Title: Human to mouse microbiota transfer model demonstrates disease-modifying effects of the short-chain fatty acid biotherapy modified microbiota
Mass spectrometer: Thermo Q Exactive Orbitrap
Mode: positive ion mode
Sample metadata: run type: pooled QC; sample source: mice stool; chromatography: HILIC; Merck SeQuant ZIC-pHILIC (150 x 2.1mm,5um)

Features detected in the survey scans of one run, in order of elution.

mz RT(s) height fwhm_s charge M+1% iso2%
357.164 764 1.3e6 14 - - -
227.140 764 1.2e6 36 - - -
308.161 765 1.4e6 43 - - -
299.136 766 4.3e6 19 - - -
173.093 766 2.7e6 37 - - -
337.162 766 2.1e6 20 - - -
189.088 767 4.2e6 17 - - -
375.140 767 4.0e6 21 - - -
210.113 767 2.7e6 22 - - -
344.194 767 1.7e6 16 - - -
341.263 767 1.3e6 18 - - -
347.230 767 1.3e6 59 - - -
285.157 767 1.2e6 25 - - -
340.161 767 1.1e6 5 - - -
432.173 767 1.1e6 11 - - -
259.093 768 2.8e6 23 - - -
411.224 768 2.7e6 26 1 21 -
210.098 768 2.0e6 17 - - -
331.114 768 1.7e6 18 - - -
175.061 768 1.6e6 21 - - -
409.176 768 1.4e6 17 - - -
294.182 768 1.3e6 22 - - -
223.082 768 1.2e6 34 - - -
186.113 769 2.6e6 15 - - -
398.157 769 2.3e6 23 - - -
143.082 769 2.1e6 16 - - -
215.053 769 1.7e6 15 - - -
417.188 769 1.1e6 16 - - -
215.103 770 4.0e6 18 - - -
240.108 770 2.1e6 25 - - -
410.166 770 2.0e6 14 - - -
125.043 770 1.3e6 15 - - -
245.063 770 1.1e6 23 - - -
391.187 771 2.5e6 19 1 41 32
303.155 771 1.6e6 15 - - -
174.088 772 3.2e6 15 - - -
175.080 772 2.5e6 24 - - -
304.103 772 2.1e6 79 - - -
226.083 772 1.9e6 15 - - -
399.186 772 1.4e6 27 - - -
375.177 773 1.9e6 25 - - -
329.117 773 1.4e6 20 - - -
347.181 773 1.3e6 30 - - -
332.133 773 1.2e6 14 - - -
317.219 773 3.3e6 16 - - -
324.130 773 2.8e6 90 - - -
250.093 773 1.7e6 24 - - -
104.071 774 2.2e6 17 - - -
261.109 774 2.2e6 32 - - -
129.102 774 2.1e6 18 - - -
314.171 774 1.1e6 11 - - -
269.113 775 3.2e6 17 - - -
160.163 775 2.4e6 9 - - -
492.170 775 2.1e6 22 - - -
267.098 775 1.8e6 23 - - -
356.156 775 1.6e6 23 - - -
184.072 775 1.5e6 14 - - -
476.237 775 1.4e6 15 - - -
344.134 775 1.4e6 29 - - -
146.135 775 1.4e6 9 - - -
400.217 775 1.1e6 21 - - -
160.145 776 5.3e6 9 - - -
286.091 776 4.5e6 23 - - -
321.130 776 2.2e6 15 - - -
434.167 776 1.6e6 25 - - -
160.191 776 1.3e6 6 - - -
243.098 776 1.2e6 25 - - -
350.145 776 1.2e6 7 - - -
274.129 776 1.1e6 27 - - -
465.211 776 1.0e6 15 - - -
161.131 777 4.9e6 10 - - -
146.106 777 1.7e6 11 - - -
205.091 777 1.4e6 21 - - -
88.076 777 1.2e6 17 - - -
148.122 777 1.2e6 11 - - -
401.166 777 1.1e6 17 - - -
256.118 778 2.9e6 17 - - -
221.122 778 1.6e6 28 - - -
146.129 778 1.6e6 10 - - -
564.215 778 1.1e6 22 - - -
201.077 778 1.1e6 10 - - -
397.162 778 1.1e6 7 - - -
470.188 779 3.6e6 25 1 26 -
275.137 779 2.4e6 22 1 26 -
237.098 779 2.1e6 12 - - -
319.163 779 1.7e6 21 - - -
341.134 779 1.5e6 13 - - -
350.096 779 1.1e6 18 - - -
285.128 779 1.1e6 23 - - -
325.177 779 1.0e6 10 - - -
160.116 780 5.1e6 12 - - -
233.114 780 4.5e6 23 - - -
203.103 780 3.3e6 23 - - -
147.085 780 1.7e6 19 - - -
214.091 780 1.7e6 30 - - -
281.635 780 1.3e6 20 - - -
254.124 780 1.3e6 25 - - -
300.107 780 1.3e6 26 - - -
309.140 780 1.3e6 7 - - -
352.160 780 1.2e6 27 - - -
160.158 781 4.2e6 6 - - -
192.109 781 4.0e6 17 - - -
161.092 781 2.7e6 17 - - -
332.194 781 2.0e6 16 - - -
147.077 781 1.8e6 22 - - -
330.117 781 1.8e6 27 - - -
345.046 781 1.5e6 15 - - -
329.171 781 1.4e6 16 - - -
341.170 781 1.3e6 21 - - -
334.126 781 1.1e6 20 - - -
277.090 782 4.2e6 21 - - -
119.049 782 1.7e6 15 - - -
452.177 782 1.1e6 41 - - -
231.146 783 5.2e6 15 - - -
202.108 783 3.2e6 26 - - -
218.139 783 2.8e6 25 - - -
123.044 783 2.8e6 17 - - -
400.173 783 1.3e6 14 - - -
300.120 783 1.2e6 20 - - -
323.161 783 1.1e6 22 - - -
289.152 783 1.1e6 14 - - -
147.115 783 1.0e6 15 - - -
475.326 783 2.4e6 150 - - -
147.044 783 1.6e6 15 - - -
263.124 783 1.4e6 56 - - -
382.170 783 1.1e6 18 - - -
701.494 784 1.5e6 76 - - -
234.109 784 1.2e6 40 - - -
298.102 784 1.2e6 21 - - -
237.124 784 1.1e6 18 - - -
260.088 784 1.1e6 16 - - -
439.187 784 1.1e6 26 - - -
188.103 785 3.1e6 25 - - -
347.125 785 2.8e6 34 - - -
325.139 785 1.6e6 31 - - -
291.139 785 1.4e6 31 - - -
144.102 785 1.3e6 15 - - -
225.037 785 1.2e6 15 - - -
345.178 785 1.1e6 18 - - -
260.150 786 2.6e6 19 - - -
418.198 786 1.6e6 36 - - -
348.144 786 1.6e6 26 - - -
202.096 786 1.6e6 12 - - -
409.181 786 1.0e6 8 - - -
188.092 787 1.8e6 37 - - -
335.135 787 1.5e6 29 - - -
204.098 788 1.9e6 29 - - -
297.119 788 1.5e6 22 - - -
415.172 789 1.6e6 42 - - -
302.087 790 1.8e6 31 - - -
187.072 790 1.7e6 46 - - -
259.140 790 1.1e6 13 - - -
231.098 791 2.9e6 69 - - -
298.129 791 1.0e6 13 - - -
274.188 792 5.1e6 18 - - -
319.100 792 2.7e6 56 - - -
172.067 792 2.3e6 15 - - -
244.118 792 1.9e6 23 - - -
387.188 792 1.5e6 30 - - -
280.213 792 1.5e6 23 - - -
313.115 792 1.2e6 13 - - -
216.087 793 5.2e6 47 1 12 -
408.118 793 2.7e6 18 - - -
201.088 793 2.8e6 42 - - -
190.119 794 4.6e6 15 - - -
390.107 794 2.9e6 21 - - -
296.136 794 2.0e6 42 - - -
239.151 794 1.9e6 15 - - -
176.111 794 1.2e6 17 - - -
336.092 794 1.1e6 16 - - -
430.157 794 1.1e6 28 - - -
180.078 796 1.5e6 14 - - -
287.124 797 5.5e6 31 - - -
217.155 797 1.8e6 24 - - -
380.182 798 2.5e6 27 - - -
301.103 798 2.2e6 23 - - -
329.148 798 1.8e6 31 - - -
290.150 798 1.5e6 14 - - -
286.177 798 1.4e6 17 - - -
246.061 798 1.3e6 16 - - -
374.240 799 3.1e6 18 - - -
321.149 799 2.2e6 32 - - -
302.122 799 1.1e6 20 - - -
337.138 800 4.1e6 16 - - -
267.135 801 4.6e6 18 1 20 -
246.134 801 1.6e6 21 - - -
362.144 802 1.9e6 24 - - -
332.096 802 1.4e6 25 - - -
194.103 803 3.7e6 26 - - -
256.093 803 2.5e6 26 - - -
314.146 803 1.9e6 37 - - -
281.112 803 1.2e6 40 - - -
428.142 804 3.3e6 23 - - -
319.151 804 3.1e6 19 - - -
354.203 804 1.1e6 21 - - -
192.124 805 5.4e6 18 - - -
326.146 805 3.7e6 53 - - -
296.100 806 2.6e6 18 - - -
347.158 806 1.4e6 29 - - -
339.155 806 1.3e6 44 - - -
